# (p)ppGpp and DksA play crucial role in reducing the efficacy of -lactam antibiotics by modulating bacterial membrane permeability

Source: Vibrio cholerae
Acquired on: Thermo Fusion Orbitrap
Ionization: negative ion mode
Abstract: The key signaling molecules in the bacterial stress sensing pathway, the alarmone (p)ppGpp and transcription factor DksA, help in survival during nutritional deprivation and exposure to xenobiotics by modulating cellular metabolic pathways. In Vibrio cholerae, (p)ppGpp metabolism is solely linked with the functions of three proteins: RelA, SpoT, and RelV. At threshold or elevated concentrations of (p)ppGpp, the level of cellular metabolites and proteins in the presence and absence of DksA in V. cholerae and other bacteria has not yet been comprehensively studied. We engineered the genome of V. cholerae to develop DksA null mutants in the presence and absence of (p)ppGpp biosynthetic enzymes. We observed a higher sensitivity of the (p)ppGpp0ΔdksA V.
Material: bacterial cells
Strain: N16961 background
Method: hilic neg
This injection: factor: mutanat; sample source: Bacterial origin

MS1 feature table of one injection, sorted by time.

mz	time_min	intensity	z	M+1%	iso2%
243.006	3.04	5.3e3	-	-	-
192.949	3.07	1.9e4	-	-	-
498.986	3.07	1.2e4	-	-	-
154.975	3.07	1.1e4	-	-	-
361.173	3.07	9.7e3	-	-	-
252.953	3.07	8.7e3	-	-	-
117.031	3.07	7.6e3	-	-	-
221.067	3.07	7.1e3	-	-	-
346.934	3.07	5.7e3	-	-	-
877.168	3.09	5.3e4	1	39	40
267.126	3.09	2.3e4	-	-	-
593.113	3.09	1.9e4	-	-	-
839.212	3.09	1.9e4	-	-	-
653.181	3.09	1.8e4	1	29	-
951.101	3.09	1.7e4	-	-	-
267.033	3.09	1.6e4	-	-	-
407.082	3.09	1.5e4	-	-	-
287.125	3.09	1.3e4	-	-	-
804.239	3.09	1.3e4	-	-	-
461.030	3.09	1.1e4	-	-	-
214.996	3.09	9.8e3	-	-	-
691.137	3.09	8.5e3	-	-	-
481.015	3.09	7.2e3	-	-	-
199.022	3.09	6.1e3	-	-	-
275.000	3.09	5.9e3	-	-	-
305.030	3.09	5.5e3	-	-	-
267.020	3.12	3.1e4	-	-	-
459.033	3.12	2.7e4	-	-	-
496.989	3.12	2.5e4	-	-	-
174.978	3.12	2.1e4	-	-	-
117.003	3.12	1.9e4	-	-	-
257.028	3.12	1.8e4	-	-	-
598.150	3.12	1.4e4	-	-	-
267.116	3.12	1.1e4	-	-	-
238.937	3.12	1.1e4	-	-	-
953.100	3.12	1.0e4	1	47	-
649.058	3.12	8.9e3	-	-	-
989.076	3.12	8.4e3	-	-	-
572.919	3.12	8.3e3	-	-	-
570.921	3.12	8.0e3	-	-	-
861.194	3.12	7.5e3	-	-	-
612.088	3.12	7.4e3	-	-	-
636.106	3.12	7.2e3	-	-	-
987.077	3.12	6.3e3	-	-	-
268.236	3.15	1.2e4	-	-	-
461.012	3.15	1.2e4	-	-	-
532.965	3.15	1.2e4	-	-	-
217.971	3.15	1.0e4	-	-	-
534.963	3.15	1.0e4	-	-	-
710.038	3.15	6.8e3	-	-	-
326.036	3.15	6.1e3	-	-	-
277.861	3.18	9.7e3	-	-	-
669.043	3.18	8.2e3	-	-	-
201.997	3.18	5.0e3	-	-	-
279.858	3.21	1.0e4	-	-	-
566.799	3.21	8.3e3	-	-	-
595.110	3.21	5.9e3	-	-	-
201.802	3.21	5.7e3	-	-	-
195.811	3.24	3.9e4	-	-	-
199.805	3.24	2.6e4	-	-	-
361.009	3.24	7.4e3	-	-	-
792.929	3.24	5.6e3	-	-	-
376.983	3.27	5.7e4	1	13	-
436.939	3.27	6.6e3	-	-	-
500.898	3.27	6.5e3	-	-	-
351.250	3.27	5.1e3	-	-	-
158.989	3.30	5.3e4	-	-	-
416.936	3.30	5.3e4	1	14	-
197.808	3.30	4.9e4	-	-	-
490.869	3.30	2.8e4	1	16	46
254.080	3.30	2.7e4	-	-	-
398.965	3.30	2.2e4	-	-	-
368.025	3.30	1.9e4	-	-	-
139.975	3.30	7.4e3	-	-	-
740.978	3.30	7.4e3	-	-	-
334.694	3.30	6.0e3	-	-	-
719.999	3.30	5.7e3	-	-	-
703.023	3.30	5.5e3	-	-	-
683.020	3.33	5.2e4	1	30	79
160.061	3.33	5.1e4	-	-	-
366.054	3.33	3.6e4	1	13	-
424.968	3.33	3.0e4	-	-	-
649.040	3.33	2.8e4	-	-	-
720.975	3.33	2.7e4	1	28	82
488.871	3.33	2.6e4	-	-	-
720.994	3.33	2.4e4	1	25	42
756.952	3.33	1.7e4	1	32	103
222.063	3.33	1.5e4	-	-	-
400.962	3.33	1.5e4	-	-	-
522.945	3.33	1.2e4	-	-	-
472.897	3.33	1.0e4	-	-	-
742.976	3.33	9.0e3	-	-	-
868.859	3.33	9.0e3	-	-	-
706.999	3.33	9.0e3	-	-	-
434.942	3.33	7.8e3	-	-	-
332.697	3.33	7.4e3	-	-	-
141.092	3.33	7.2e3	-	-	-
508.929	3.33	6.7e3	-	-	-
870.857	3.33	6.6e3	-	-	-
524.942	3.33	6.2e3	-	-	-
526.845	3.33	6.1e3	-	-	-
174.012	3.33	5.9e3	-	-	-
352.051	3.33	5.8e3	-	-	-
794.927	3.33	5.6e3	-	-	-
705.020	3.33	5.3e3	-	-	-
130.051	3.33	5.0e3	-	-	-
647.043	3.36	5.5e4	-	-	-
449.012	3.36	3.4e4	1	17	16
103.040	3.36	2.8e4	-	-	-
304.048	3.36	2.2e4	-	-	-
434.996	3.36	2.0e4	-	-	-
327.029	3.36	1.9e4	-	-	-
610.091	3.36	1.8e4	-	-	-
426.965	3.36	1.4e4	-	-	-
498.900	3.36	1.3e4	-	-	-
564.801	3.36	1.3e4	-	-	-
705.002	3.36	1.2e4	-	-	-
667.046	3.36	1.1e4	-	-	-
796.905	3.36	9.6e3	-	-	-
474.895	3.36	9.5e3	-	-	-
397.080	3.36	7.2e3	-	-	-
641.098	3.36	6.2e3	-	-	-
236.971	3.36	5.7e3	-	-	-
196.073	3.36	5.2e3	-	-	-
255.822	3.39	2.5e4	-	-	-
718.997	3.39	2.2e4	-	-	-
418.933	3.39	1.3e4	-	-	-
687.014	3.39	1.2e4	-	-	-
760.947	3.39	8.5e3	-	-	-
794.908	3.39	8.0e3	-	-	-
399.077	3.39	5.2e3	-	-	-
378.980	3.42	4.1e4	-	-	-
129.092	3.42	2.7e4	-	-	-
352.038	3.42	2.5e4	-	-	-
631.069	3.42	2.1e4	-	-	-
367.049	3.42	2.1e4	-	-	-
657.072	3.42	1.9e4	-	-	-
259.816	3.42	9.8e3	-	-	-
440.981	3.42	9.0e3	-	-	-
731.005	3.42	8.7e3	-	-	-
350.080	3.42	7.9e3	-	-	-
562.804	3.42	7.4e3	-	-	-
778.934	3.42	7.3e3	-	-	-
733.002	3.42	7.2e3	-	-	-
724.971	3.42	6.8e3	-	-	-
512.916	3.42	6.5e3	-	-	-
532.974	3.42	6.3e3	-	-	-
880.170	3.42	6.1e3	-	-	-
307.052	3.42	5.5e3	-	-	-
266.817	3.42	5.3e3	-	-	-
546.989	3.42	5.0e3	-	-	-
152.996	3.45	4.5e4	-	-	-
611.084	3.45	3.1e4	-	-	-
438.983	3.45	2.2e4	-	-	-
133.015	3.45	1.8e4	-	-	-
463.028	3.45	1.4e4	-	-	-
267.114	3.45	1.4e4	-	-	-
357.215	3.45	1.0e4	-	-	-
347.000	3.45	8.7e3	-	-	-
514.913	3.45	7.7e3	-	-	-
415.942	3.45	7.5e3	-	-	-
423.009	3.45	6.9e3	-	-	-
419.022	3.45	5.6e3	-	-	-
151.045	3.48	3.7e4	-	-	-
267.129	3.48	1.9e4	-	-	-
353.033	3.48	1.5e4	-	-	-
380.977	3.48	9.7e3	-	-	-
408.994	3.48	8.6e3	-	-	-
345.001	3.48	7.6e3	-	-	-
952.103	3.48	5.7e3	-	-	-
513.150	3.48	5.6e3	-	-	-
155.071	3.48	5.5e3	-	-	-
745.020	3.48	5.4e3	-	-	-
325.032	3.51	5.1e4	-	-	-
648.046	3.51	1.3e4	-	-	-
433.038	3.51	9.6e3	-	-	-
267.021	3.54	1.9e4	-	-	-
413.095	3.54	8.2e3	-	-	-
796.113	3.54	7.5e3	-	-	-
366.999	3.54	6.1e3	-	-	-
655.113	3.54	5.5e3	-	-	-
534.171	3.54	5.5e3	-	-	-
224.166	3.54	5.2e3	-	-	-
349.077	3.57	4.2e4	-	-	-
917.122	3.57	6.5e3	-	-	-
440.105	3.57	6.1e3	-	-	-
97.066	3.57	5.0e3	-	-	-
477.173	3.60	3.6e4	-	-	-
187.098	3.60	2.8e4	-	-	-
557.136	3.60	2.4e4	1	26	-
841.191	3.60	1.9e4	1	44	-
671.088	3.60	1.6e4	-	-	-
540.040	3.60	1.2e4	-	-	-
879.145	3.60	1.2e4	-	-	-
760.137	3.60	1.1e4	-	-	-
158.939	3.60	9.7e3	-	-	-
348.998	3.60	7.8e3	-	-	-
633.066	3.60	7.7e3	-	-	-
650.044	3.60	6.8e3	-	-	-
632.073	3.60	6.4e3	-	-	-
173.082	3.60	5.5e3	-	-	-
222.968	3.60	5.3e3	-	-	-
427.915	3.60	5.1e3	-	-	-
335.061	3.63	3.6e4	-	-	-
803.236	3.63	3.1e4	-	-	-
265.916	3.63	1.5e4	-	-	-
268.239	3.63	1.5e4	-	-	-
836.067	3.63	1.3e4	-	-	-
915.122	3.63	1.3e4	-	-	-
306.045	3.63	8.9e3	-	-	-
267.329	3.63	5.8e3	-	-	-
352.090	3.63	5.5e3	-	-	-
798.111	3.63	5.4e3	-	-	-
265.059	3.63	5.4e3	-	-	-
456.079	3.66	4.3e4	1	15	-
265.919	3.66	1.8e4	-	-	-
268.236	3.66	1.7e4	-	-	-
724.160	3.66	7.8e3	-	-	-
686.204	3.66	5.9e3	-	-	-
102.064	3.66	5.9e3	-	-	-
108.021	3.66	5.8e3	-	-	-
160.844	3.66	5.3e3	-	-	-
418.123	3.69	3.5e4	1	17	-
834.069	3.69	1.4e4	-	-	-
494.053	3.69	7.0e3	-	-	-
798.092	3.69	6.5e3	-	-	-
404.002	3.69	5.6e3	-	-	-
124.040	3.69	5.2e3	-	-	-
565.988	3.71	3.3e4	1	17	77
492.056	3.71	2.2e4	-	-	-
530.012	3.71	2.0e4	1	28	45
528.032	3.71	1.7e4	-	-	-
601.965	3.71	1.6e4	-	-	-
267.023	3.71	1.5e4	-	-	-
530.029	3.71	1.4e4	-	-	-
514.038	3.71	7.4e3	-	-	-
108.021	3.71	6.7e3	-	-	-
372.988	3.71	5.7e3	-	-	-
414.850	3.71	5.5e3	-	-	-
131.035	3.74	3.5e4	-	-	-
603.962	3.74	1.8e4	-	-	-
161.045	3.74	1.7e4	-	-	-
641.918	3.74	1.2e4	-	-	-
603.944	3.74	8.8e3	-	-	-
639.921	3.74	8.4e3	-	-	-
605.942	3.74	8.4e3	-	-	-
605.959	3.74	7.2e3	-	-	-
550.014	3.74	7.1e3	-	-	-
160.911	3.74	6.4e3	-	-	-
158.847	3.74	6.3e3	-	-	-
569.983	3.74	5.8e3	-	-	-
118.969	3.74	5.7e3	-	-	-
715.851	3.77	1.1e4	-	-	-
548.827	3.77	6.7e3	-	-	-
248.019	3.80	2.8e4	-	-	-
283.931	3.80	1.3e4	-	-	-
301.902	3.80	1.2e4	-	-	-
348.054	3.80	8.1e3	-	-	-
380.889	3.80	7.2e3	-	-	-
332.077	3.80	7.1e3	-	-	-
107.036	3.80	6.8e3	-	-	-
167.877	3.80	6.1e3	-	-	-
234.004	3.83	4.0e4	-	-	-
151.039	3.83	3.3e4	-	-	-
296.100	3.83	3.3e4	-	-	-
319.907	3.83	3.1e4	-	-	-
256.767	3.83	3.1e4	-	-	-
184.831	3.83	2.1e4	-	-	-
261.949	3.83	2.1e4	-	-	-
242.790	3.83	1.7e4	-	-	-
560.863	3.83	1.5e4	-	-	-
336.692	3.83	1.3e4	-	-	-
558.866	3.83	1.3e4	-	-	-
171.030	3.83	1.1e4	-	-	-
339.048	3.83	1.0e4	-	-	-
350.051	3.83	8.4e3	-	-	-
708.729	3.83	7.8e3	-	-	-
122.033	3.83	7.8e3	-	-	-
478.176	3.83	7.5e3	-	-	-
291.962	3.83	6.8e3	-	-	-
161.009	3.83	5.8e3	-	-	-
691.568	3.83	5.3e3	-	-	-
339.876	3.83	5.1e3	-	-	-
258.764	3.86	4.6e4	-	-	-
217.003	3.86	4.2e4	-	-	-
332.697	3.86	4.1e4	-	-	-
94.925	3.86	3.8e4	-	-	-
259.952	3.86	2.9e4	-	-	-
337.879	3.86	2.7e4	-	-	-
307.936	3.86	2.6e4	-	-	-
182.834	3.86	2.3e4	-	-	-
330.700	3.86	2.1e4	-	-	-
316.723	3.86	2.1e4	-	-	-
102.957	3.86	1.8e4	-	-	-
243.978	3.86	1.8e4	-	-	-
208.001	3.86	1.8e4	-	-	-
281.934	3.86	1.6e4	-	-	-
314.726	3.86	1.3e4	-	-	-
321.904	3.86	1.3e4	-	-	-
115.921	3.86	1.1e4	-	-	-
360.903	3.86	1.0e4	-	-	-
240.793	3.86	1.0e4	-	-	-
309.934	3.86	1.0e4	-	-	-
371.840	3.86	9.4e3	-	-	-
710.726	3.86	9.2e3	-	-	-
303.933	3.86	8.7e3	-	-	-
121.944	3.86	8.6e3	-	-	-
232.045	3.86	8.2e3	-	-	-
262.759	3.86	7.9e3	-	-	-
409.814	3.86	7.5e3	-	-	-
266.796	3.86	7.1e3	-	-	-
544.889	3.86	6.9e3	-	-	-
302.172	3.86	6.8e3	-	-	-
362.900	3.86	6.7e3	-	-	-
301.936	3.86	6.6e3	-	-	-
523.700	3.86	6.2e3	-	-	-
93.034	3.86	6.1e3	-	-	-
445.773	3.86	6.0e3	-	-	-
213.038	3.86	5.8e3	-	-	-
190.952	3.86	5.6e3	-	-	-
96.922	3.86	5.5e3	-	-	-
633.609	3.86	5.5e3	-	-	-
634.796	3.86	5.4e3	-	-	-
283.786	3.86	5.2e3	-	-	-
554.495	3.86	5.0e3	-	-	-
297.907	3.89	5.8e4	1	9	83
92.928	3.89	5.4e4	-	-	-
334.694	3.89	3.3e4	-	-	-
317.910	3.89	3.0e4	-	-	-
139.023	3.89	2.8e4	-	-	-
181.048	3.89	2.5e4	-	-	-
120.928	3.89	1.9e4	-	-	-
218.030	3.89	1.5e4	-	-	-
318.720	3.89	1.4e4	-	-	-
182.032	3.89	1.3e4	-	-	-
317.965	3.89	1.2e4	-	-	-
162.940	3.89	1.2e4	-	-	-
562.861	3.89	1.1e4	-	-	-
484.557	3.89	9.1e3	-	-	-
166.860	3.89	8.7e3	-	-	-
521.702	3.89	7.6e3	-	-	-
447.770	3.89	7.5e3	-	-	-
222.030	3.89	7.3e3	-	-	-
340.022	3.89	7.3e3	-	-	-
92.025	3.89	6.9e3	-	-	-
276.825	3.89	6.8e3	-	-	-
214.960	3.89	6.4e3	-	-	-
348.925	3.89	6.3e3	-	-	-
558.489	3.89	6.0e3	-	-	-
383.866	3.89	5.9e3	-	-	-
166.037	3.89	5.2e3	-	-	-
118.931	3.92	5.4e4	-	-	-
135.921	3.92	3.7e4	-	-	-
188.016	3.92	3.5e4	-	-	-
278.055	3.92	2.9e4	-	-	-
119.947	3.92	2.8e4	-	-	-
112.896	3.92	2.7e4	-	-	-
260.761	3.92	2.5e4	-	-	-
211.001	3.92	1.8e4	-	-	-
180.016	3.92	1.5e4	-	-	-
146.966	3.92	1.5e4	-	-	-
208.048	3.92	1.3e4	-	-	-
130.957	3.92	1.1e4	-	-	-
482.559	3.92	1.1e4	-	-	-
245.975	3.92	1.1e4	-	-	-
373.837	3.92	1.0e4	-	-	-
300.869	3.92	9.1e3	-	-	-
154.037	3.92	8.8e3	-	-	-
410.624	3.92	8.7e3	-	-	-
392.653	3.92	8.6e3	-	-	-
336.159	3.92	8.4e3	-	-	-
301.092	3.92	8.4e3	-	-	-
288.157	3.92	7.8e3	-	-	-
244.788	3.92	7.2e3	-	-	-
707.542	3.92	7.2e3	-	-	-
464.588	3.92	6.8e3	-	-	-
209.998	3.92	5.8e3	-	-	-
449.767	3.92	5.6e3	-	-	-
434.049	3.92	5.1e3	-	-	-
302.066	3.95	2.2e4	-	-	-
220.971	3.95	1.7e4	-	-	-
408.627	3.95	1.4e4	-	-	-
137.918	3.95	1.2e4	-	-	-
159.066	3.95	9.6e3	-	-	-
250.973	3.95	8.7e3	-	-	-
196.048	3.95	8.6e3	-	-	-
234.158	3.95	8.6e3	-	-	-
331.981	3.95	8.3e3	-	-	-
140.986	3.95	7.7e3	-	-	-
268.793	3.95	7.2e3	-	-	-
168.858	3.95	7.2e3	-	-	-
556.492	3.95	6.7e3	-	-	-
690.381	3.95	6.6e3	-	-	-
213.125	3.95	6.3e3	-	-	-
285.783	3.95	6.0e3	-	-	-
200.174	3.95	6.0e3	-	-	-
543.958	3.98	1.4e4	-	-	-
545.955	3.98	1.1e4	-	-	-
143.046	3.98	9.4e3	-	-	-
290.841	3.98	7.5e3	-	-	-
